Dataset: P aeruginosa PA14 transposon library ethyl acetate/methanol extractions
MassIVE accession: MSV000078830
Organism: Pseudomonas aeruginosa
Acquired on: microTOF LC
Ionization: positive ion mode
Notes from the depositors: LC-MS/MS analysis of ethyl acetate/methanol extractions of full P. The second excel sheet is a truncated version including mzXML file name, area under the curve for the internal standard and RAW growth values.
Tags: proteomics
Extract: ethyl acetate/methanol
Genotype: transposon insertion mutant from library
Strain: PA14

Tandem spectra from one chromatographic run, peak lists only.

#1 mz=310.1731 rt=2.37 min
ProductMz,Abund
244.1651,1000
217.1332,549
120.0803,511
147.1146,443
300.1702,279
104.0532,258
70.0676,241
130.0889,197
84.0822,133
181.0964,115
209.1293,104
226.1565,99
218.1387,81
129.1037,76
245.1567,73
301.1567,62
227.1406,57
153.1025,51

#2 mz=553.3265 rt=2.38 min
ProductMz,Abund
229.1555,1000
212.1076,379
244.1280,225
230.1181,221
325.1879,172
308.1652,159
183.1547,133
184.1130,127
440.2487,119
283.1496,113
326.1840,104
343.2061,104
211.1484,103
199.1041,92
309.1490,92
245.1203,90
213.0925,80
453.1502,74

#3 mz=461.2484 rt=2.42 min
ProductMz,Abund
229.1540,1000
263.1373,323
157.0956,319
360.1920,266
230.1545,251
183.1481,207
205.0984,184
169.1335,176
197.1323,149
70.0656,121
101.0719,121
435.1857,100
282.8068,96
86.0950,94
239.0894,92
337.1492,88
381.0847,88
195.1132,84

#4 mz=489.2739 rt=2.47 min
ProductMz,Abund
261.1231,1000
211.1453,960
233.1280,708
136.0761,580
116.0746,434
183.1513,411
279.1292,344
263.1392,252
234.1332,235
262.1233,202
326.2162,185
212.1426,176
282.1427,156
244.1373,152
167.1100,139
229.1482,139
217.1292,132
299.1363,132

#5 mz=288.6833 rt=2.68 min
ProductMz,Abund
110.0729,1000
223.1538,558
178.1344,391
251.1500,281
86.0955,145
116.0712,108
70.0663,95
224.1570,84
111.0761,70
179.1385,63
206.1317,62
183.1477,50
181.1103,45
233.1375,45
93.0485,43
95.0597,43
193.1325,40
187.0513,31

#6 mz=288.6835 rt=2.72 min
ProductMz,Abund
110.0731,1000
223.1551,642
178.1335,474
251.1533,218
116.0716,144
179.1346,83
86.0950,76
93.0487,71
70.0696,62
224.1617,62
234.9438,61
145.0655,56
126.0819,53
252.1552,51
198.9245,50
202.1016,47
248.1378,47
111.0800,42

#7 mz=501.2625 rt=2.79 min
ProductMz,Abund
230.1117,1000
261.1251,344
204.1411,304
245.1271,264
213.0898,252
337.2228,240
231.1196,220
70.0655,216
146.0650,168
130.0596,156
398.0931,152
233.1299,144
136.0860,140
374.3824,136
400.2198,136
188.0903,132
331.0092,132
342.1825,132

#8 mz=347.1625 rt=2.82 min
ProductMz,Abund
91.0551,1000
272.1308,847
276.1237,623
136.0783,593
310.1513,577
301.1391,510
273.1234,374
262.1177,303
225.0930,299
287.1317,274
319.6574,274
309.1397,266
324.1571,261
174.0521,253
267.1165,253
300.1433,253
119.0542,241
219.1019,237

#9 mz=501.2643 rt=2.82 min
ProductMz,Abund
230.1127,1000
155.0837,370
136.0742,287
229.1006,256
245.1301,226
213.0881,221
183.1503,191
233.1311,154
337.2274,152
261.1148,148
204.1370,138
217.1352,138
365.2191,121
329.1823,101
338.2271,94
399.2040,92
301.1946,85
252.1310,84

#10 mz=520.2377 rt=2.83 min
ProductMz,Abund
475.7239,1000
476.2291,652
394.1922,521
391.6798,446
272.1353,412
310.1369,393
392.1772,357
394.6992,283
476.7260,273
382.1769,213
345.6666,197
422.2027,192
430.1887,189
259.1172,180
339.1582,175
422.6989,173
463.2024,173
432.2032,161

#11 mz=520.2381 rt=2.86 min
ProductMz,Abund
475.7298,1000
476.2253,468
394.1948,380
512.2172,366
430.1877,359
272.1336,315
422.1930,275
241.0893,244
391.6854,241
394.6944,241
136.0752,237
410.2017,237
383.1523,220
350.6588,210
372.6704,207
438.6942,169
520.2419,163
318.1364,146

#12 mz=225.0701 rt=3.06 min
ProductMz,Abund
179.0609,1000
207.0558,283
180.0618,142
152.0479,109
208.0645,88
181.0712,78
170.0617,62
197.0723,52
116.0172,44
171.0563,41
154.0676,37
156.9688,36
143.9924,34
182.0810,34
194.9616,34
193.9483,33
184.9737,32
196.0846,31

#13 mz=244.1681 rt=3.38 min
ProductMz,Abund
244.1695,1000
159.0702,377
184.0760,197
242.1496,180
160.0665,167
158.0568,130
221.9296,93
165.0726,76
173.0815,74
239.9428,72
168.1744,69
199.1003,67
185.0700,65
146.0650,63
172.0824,63
217.9781,63
179.0661,61
183.0715,59

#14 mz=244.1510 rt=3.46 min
ProductMz,Abund
159.0691,1000
172.0765,530
184.0713,389
175.0632,228
162.0611,223
212.1060,193
242.1561,188
198.0918,174
217.1039,171
158.0641,141
174.0600,141
185.0791,122
145.0500,117
176.0627,114
197.0807,103
132.0470,98
188.0728,90
163.0642,87

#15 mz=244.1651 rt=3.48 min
ProductMz,Abund
159.0706,1000
172.0775,538
175.0629,445
184.0752,289
183.0697,249
198.0944,153
146.0650,133
187.0602,126
121.0480,123
160.0545,123
158.0568,120
209.9416,113
174.0566,110
154.0597,96
170.0560,93
180.0654,93
168.0957,90
186.0640,86

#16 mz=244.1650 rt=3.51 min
ProductMz,Abund
159.0681,1000
184.0759,418
172.0727,374
186.0824,257
185.0809,209
183.0697,181
208.9362,140
158.0621,117
175.0629,117
160.0644,115
146.0573,109
197.0817,92
145.0576,84
176.0641,74
120.0473,71
198.0891,71
174.9870,66
203.9086,66

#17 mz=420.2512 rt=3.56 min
ProductMz,Abund
289.0081,1000
307.0196,736
333.9896,207
308.0275,183
290.0099,166
334.9756,142
276.9264,123
249.9664,112
274.9789,109
99.0444,106
293.0010,106
301.9095,101
169.9646,95
301.0093,95
329.8969,95
294.1410,87
253.0211,84
257.0112,82

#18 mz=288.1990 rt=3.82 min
ProductMz,Abund
270.1865,1000
286.1797,733
159.0646,552
288.1951,478
172.0743,445
184.0760,412
198.0928,374
183.0666,308
186.0908,295
271.1895,219
185.0795,206
175.0613,168
160.0771,160
199.1002,153
188.0704,125
176.0653,99
202.0860,97
173.0780,86

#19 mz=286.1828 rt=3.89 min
ProductMz,Abund
286.1790,1000
198.0905,865
184.0747,650
159.0684,506
174.0539,402
158.0620,316
188.0669,258
186.0574,245
175.0677,242
172.0753,218
240.1383,215
162.0575,203
183.0632,184
270.1872,169
200.0741,132
249.7968,129
268.1718,129
206.8957,123

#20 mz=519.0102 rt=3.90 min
ProductMz,Abund
260.1660,1000
261.1672,275
258.1499,106
388.1469,106
159.0762,73
346.0430,70
198.0890,66
173.0865,64
212.9259,62
421.4056,62
286.2577,53
391.1541,51
274.1799,48
376.8776,48
185.0951,46
284.9650,44

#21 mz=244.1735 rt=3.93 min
ProductMz,Abund
244.1709,1000
159.0689,520
172.0777,127
160.0731,52
184.0780,46
173.0802,44
242.1534,32
185.0799,27
186.0894,16
130.0683,12
158.0609,10
198.0900,8
174.0908,7
146.0612,6
145.0530,5
120.0451,5
168.0814,5

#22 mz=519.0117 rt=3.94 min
ProductMz,Abund
260.1663,1000
261.1696,205
244.1726,164
390.0461,64
333.3794,58
470.1184,58
217.0665,51
259.1859,51
272.1891,51
229.1569,45
245.1846,43
258.1807,43
273.2101,41
418.0110,41
274.1803,36

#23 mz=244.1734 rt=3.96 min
ProductMz,Abund
244.1712,1000
159.0688,584
172.0751,163
160.0709,65
173.0827,43
185.0884,39
175.0605,31
158.0611,29
146.0631,24
242.1483,24
130.0671,21
184.0798,21
186.0949,16
135.8212,14
120.0475,13
133.0499,9
167.0772,9
161.0715,8

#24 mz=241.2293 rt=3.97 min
ProductMz,Abund
159.0678,1000
172.0765,421
97.9629,349
231.1394,294
119.0161,262
168.0838,206
128.0614,190
239.2428,182
199.1045,159
186.0941,151

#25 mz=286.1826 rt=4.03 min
ProductMz,Abund
286.1803,1000
159.0689,821
198.0915,393
184.0740,368
172.0770,318
186.0879,276
188.0735,198
175.0670,196
240.1398,196
174.0526,172
162.0539,169
200.0809,107
185.0807,104
146.0665,102
183.0676,102
199.0977,97
156.0784,88
158.0563,84

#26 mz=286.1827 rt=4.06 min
ProductMz,Abund
286.1807,1000
159.0701,590
198.0917,471
184.0772,335
162.0554,208
172.0786,192
158.0610,135
175.0624,132
146.0604,109
212.1087,105
183.0678,102
185.0827,95
202.0903,93
186.0596,88
188.0635,86
284.2017,76
270.1881,74
240.1337,71

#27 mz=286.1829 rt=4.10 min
ProductMz,Abund
159.0695,1000
184.0759,584
198.0901,467
172.0739,428
175.0657,375
162.0557,288
183.0669,222
186.0622,201
185.0827,200
146.0605,166
284.1920,156
144.0454,145
158.0599,145
212.1091,114
270.1837,110
174.0552,109
176.0707,101
199.1006,95

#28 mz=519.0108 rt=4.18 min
ProductMz,Abund
260.1645,1000
258.1635,173
261.1615,136
451.0493,48
365.9937,47
133.0863,45
368.8282,44
459.7274,43
253.1121,41
158.0247,36
212.2010,35
415.7458,35
262.1766,33
331.8792,33
175.0544,32
256.1635,31
459.3311,30
198.1428,29

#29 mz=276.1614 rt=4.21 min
ProductMz,Abund
274.1846,1000
175.0637,756
188.0745,299
159.0676,291
147.0708,256
273.2098,251
276.1649,206
186.0968,170
202.0853,147
160.0697,140
172.0756,133
173.0783,131
271.9261,90
185.9026,85
162.0484,76
116.9321,66
234.9383,64
240.9115,64

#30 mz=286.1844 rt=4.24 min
ProductMz,Abund
184.0757,1000
198.0923,904
159.0692,678
172.0766,358
158.0608,332
162.0548,322
185.0831,309
183.0677,298
175.0630,234
186.0643,234
200.0770,209
199.0952,193
212.1073,179
226.1211,172
240.1421,166
176.0751,143
160.0737,141
174.0557,138
